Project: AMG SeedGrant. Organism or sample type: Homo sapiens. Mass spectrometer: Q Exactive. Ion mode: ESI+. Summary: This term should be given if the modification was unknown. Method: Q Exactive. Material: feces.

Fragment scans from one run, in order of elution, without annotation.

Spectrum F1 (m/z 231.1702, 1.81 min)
Peak m/z | I
231.1702 | 31
185.1647 | 13
132.1019 | 15
118.0863 | 4
86.0969 | 100

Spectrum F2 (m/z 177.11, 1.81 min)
Peak m/z | I
177.1123 | 20
159.0805 | 3
158.9612 | 20
153.9979 | 6
153.9561 | 26
149.0232 | 18
149.0122 | 4
146.9612 | 67
135.9452 | 36
128.9509 | 100
125.9611 | 11
123.0042 | 2
114.9718 | 6
107.9507 | 11
95.0860 | 3
90.9479 | 4
89.0602 | 81
88.9690 | 13
87.0445 | 3

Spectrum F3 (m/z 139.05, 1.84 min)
Peak m/z | I
139.0515 | 77
137.0120 | 6
135.0492 | 4
126.0439 | 100
122.0416 | 3
121.0284 | 3
119.0018 | 12
117.0385 | 11
116.9726 | 5
115.9703 | 26
113.9641 | 3
113.0362 | 35
104.0310 | 24
100.9915 | 4
100.0284 | 4
97.9600 | 2
93.0704 | 3
91.0233 | 14
82.0182 | 3
79.9495 | 4

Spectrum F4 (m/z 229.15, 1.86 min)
Peak m/z | I
116.0709 | 100
86.0970 | 47

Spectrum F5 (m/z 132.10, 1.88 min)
Peak m/z | I
132.1022 | 4
122.0195 | 12
113.9640 | 54
108.9584 | 5
99.0038 | 7
98.0077 | 3
90.9482 | 31
90.9037 | 7
89.0023 | 2
86.0970 | 100

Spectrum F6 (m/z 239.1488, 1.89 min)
Peak m/z | I
239.1487 | 21
195.1228 | 4
177.1120 | 6
151.0964 | 5
133.0860 | 65
89.0602 | 100

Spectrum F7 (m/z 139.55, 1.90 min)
Peak m/z | I
129.9790 | 3
126.0439 | 22
122.0240 | 2
119.0018 | 2
117.0386 | 3
116.9664 | 100
115.9703 | 3
113.0362 | 8
112.0396 | 4
111.9686 | 8
104.0310 | 6
98.9560 | 6
91.0232 | 3
80.9456 | 12

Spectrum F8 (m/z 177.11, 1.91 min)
Peak m/z | I
177.1121 | 16
158.9610 | 24
153.9978 | 10
153.9559 | 29
149.0230 | 19
146.9613 | 68
135.9451 | 41
133.0859 | 5
130.9819 | 4
128.9509 | 100
125.9611 | 18
114.9718 | 13
107.9509 | 16
89.0602 | 87
88.9690 | 15

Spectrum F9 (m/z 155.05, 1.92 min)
Peak m/z | I
149.9615 | 22
146.9617 | 9
146.0410 | 16
140.9518 | 3
137.0960 | 3
137.0707 | 3
137.0604 | 3
133.0340 | 2
131.9740 | 46
131.9515 | 11
128.9509 | 17
127.0762 | 3
126.9724 | 8
126.0443 | 10
119.9513 | 8
118.9434 | 3
114.9724 | 2
113.9639 | 100
111.0443 | 2
109.1018 | 9
109.0656 | 8
108.9589 | 4
103.9567 | 8
102.9485 | 3
95.0864 | 4
95.0496 | 3
90.9482 | 20
88.9692 | 4
84.9383 | 2
83.9302 | 3
81.0708 | 7

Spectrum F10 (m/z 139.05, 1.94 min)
Peak m/z | I
139.0513 | 75
137.0121 | 6
135.0492 | 8
126.0439 | 100
121.0286 | 6
119.0017 | 15
117.0384 | 13
116.9724 | 6
115.9703 | 58
113.9640 | 4
113.0363 | 34
111.0443 | 2
104.0310 | 21
100.9912 | 4
97.9597 | 2
95.0494 | 4
91.0234 | 14
82.0178 | 2
79.9494 | 9

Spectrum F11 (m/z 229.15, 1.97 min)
Peak m/z | I
218.9294 | 3
200.9186 | 3
116.0708 | 100
86.0969 | 42

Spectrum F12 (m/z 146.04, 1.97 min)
Peak m/z | I
146.0412 | 52
135.0491 | 6
133.0334 | 41
133.0173 | 5
126.0439 | 100
124.0283 | 4
120.0260 | 7
119.9753 | 4
119.0016 | 4
118.9674 | 10
117.0385 | 25
113.0361 | 32
104.0310 | 21
91.0234 | 12

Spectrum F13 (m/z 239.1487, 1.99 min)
Peak m/z | I
239.1488 | 20
195.1227 | 4
177.1121 | 8
151.0966 | 6
133.0860 | 63
89.0602 | 100

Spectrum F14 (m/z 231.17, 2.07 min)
Peak m/z | I
231.1700 | 45
209.2441 | 2
208.0283 | 8
208.0097 | 2
185.1649 | 10
132.1018 | 15
118.0861 | 2
86.0970 | 100

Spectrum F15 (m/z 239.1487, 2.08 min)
Peak m/z | I
239.1488 | 20
195.1224 | 4
177.1119 | 8
151.0965 | 5
133.0860 | 64
107.0706 | 2
89.0602 | 100

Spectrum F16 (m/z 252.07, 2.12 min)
Peak m/z | I
246.9244 | 4
229.0550 | 26
228.9140 | 4
187.0080 | 100
168.9970 | 4
144.9611 | 35
126.9509 | 2
116.9665 | 8

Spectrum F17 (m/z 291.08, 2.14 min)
Peak m/z | I
291.0836 | 100
273.0941 | 2
267.8822 | 3
259.1150 | 38
221.0691 | 4
128.8745 | 2
95.0496 | 3
82.0800 | 2

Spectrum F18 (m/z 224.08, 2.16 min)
Peak m/z | I
224.0766 | 16
206.0805 | 4
201.0598 | 41
201.0223 | 3
200.9723 | 40
200.9192 | 3
199.0442 | 100
197.0288 | 28
187.0936 | 7
186.0860 | 2
185.0285 | 9
183.0125 | 3
182.0812 | 27
182.0289 | 16
178.0859 | 26
177.9560 | 11
174.9928 | 4
165.0548 | 17
159.9692 | 3
159.0130 | 25
158.9767 | 8
156.9973 | 84
156.9827 | 14
155.9747 | 23
142.9818 | 17
139.9823 | 32
136.0757 | 44
116.9663 | 32
89.0603 | 3
87.0441 | 2

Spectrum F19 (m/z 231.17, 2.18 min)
Peak m/z | I
231.1703 | 62
213.0212 | 3
185.1646 | 16
132.1018 | 27
118.0867 | 3
86.0970 | 100

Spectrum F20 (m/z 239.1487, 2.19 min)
Peak m/z | I
239.1487 | 19
195.1226 | 4
177.1120 | 7
151.0965 | 6
133.0860 | 64
89.0602 | 100

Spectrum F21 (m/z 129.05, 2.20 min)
Peak m/z | I
123.9660 | 4
114.9716 | 4
105.9553 | 3
101.0601 | 100
88.9689 | 5
87.9451 | 2
84.0814 | 4
83.0861 | 4
83.0497 | 3

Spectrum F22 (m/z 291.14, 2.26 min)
Peak m/z | I
291.1408 | 100
273.0967 | 1
267.8844 | 1
259.1149 | 18

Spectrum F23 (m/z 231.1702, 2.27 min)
Peak m/z | I
231.1701 | 93
203.0235 | 2
185.1647 | 20
132.1020 | 46
86.0970 | 100
84.0813 | 2

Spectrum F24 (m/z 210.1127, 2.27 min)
Peak m/z | I
210.1124 | 100
187.0080 | 10
175.0966 | 7
167.9772 | 17
144.9611 | 87
144.8381 | 2
126.9505 | 4
116.9666 | 22
96.0447 | 25
89.0602 | 2
87.0446 | 4
84.0814 | 2
81.9253 | 2

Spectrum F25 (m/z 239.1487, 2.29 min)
Peak m/z | I
239.1485 | 22
195.1225 | 4
177.1121 | 6
151.0964 | 6
133.0860 | 63
107.0710 | 3
89.0602 | 100

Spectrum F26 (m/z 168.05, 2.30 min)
Peak m/z | I
163.0278 | 9
155.0466 | 6
154.9690 | 3
151.0967 | 4
150.0006 | 3
148.0568 | 19
146.0411 | 27
144.9819 | 2
144.9609 | 21
140.0704 | 3
140.0597 | 3
139.9821 | 53
139.0515 | 100
138.0444 | 3
135.0490 | 4
133.0334 | 5
126.9712 | 4
126.9495 | 3
126.0440 | 48
117.0385 | 10
116.9664 | 54
113.0364 | 10
110.9207 | 2
104.0310 | 4
98.9567 | 3
84.9602 | 5
84.0815 | 3
80.9456 | 4

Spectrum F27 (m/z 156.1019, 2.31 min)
Peak m/z | I
156.1019 | 100
139.0752 | 6
138.0912 | 16
138.0548 | 1
132.9771 | 1
132.9587 | 2
128.1071 | 2
128.0342 | 4
126.0917 | 8
114.9660 | 2
113.9641 | 2
111.0808 | 5
110.0969 | 10
110.0714 | 1
110.0605 | 8
98.0971 | 4
97.0650 | 8
96.0448 | 1
95.0862 | 10
93.0704 | 1
90.9481 | 1
75.9631 | 1

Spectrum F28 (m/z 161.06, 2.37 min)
Peak m/z | I
148.0565 | 17
144.0808 | 61
139.0515 | 100
137.9868 | 64
126.0437 | 35
119.0015 | 2
117.0386 | 3
114.9715 | 21
113.0362 | 6
104.0312 | 5
78.9503 | 4

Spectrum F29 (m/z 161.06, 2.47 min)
Peak m/z | I
148.0567 | 24
145.0169 | 2
144.0807 | 32
139.0515 | 100
137.9866 | 8
135.0488 | 3
126.0438 | 40
119.0017 | 3
117.0387 | 3
113.0361 | 6
104.0309 | 4

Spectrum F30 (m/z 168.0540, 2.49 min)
Peak m/z | I
168.0541 | 100
163.0279 | 4
155.0465 | 7
148.0567 | 19
146.0411 | 21
144.9601 | 4
139.9820 | 11
139.0515 | 84
137.0349 | 3
133.0331 | 3
126.0439 | 30
117.0386 | 7
116.9664 | 11
113.0363 | 6
104.0310 | 3
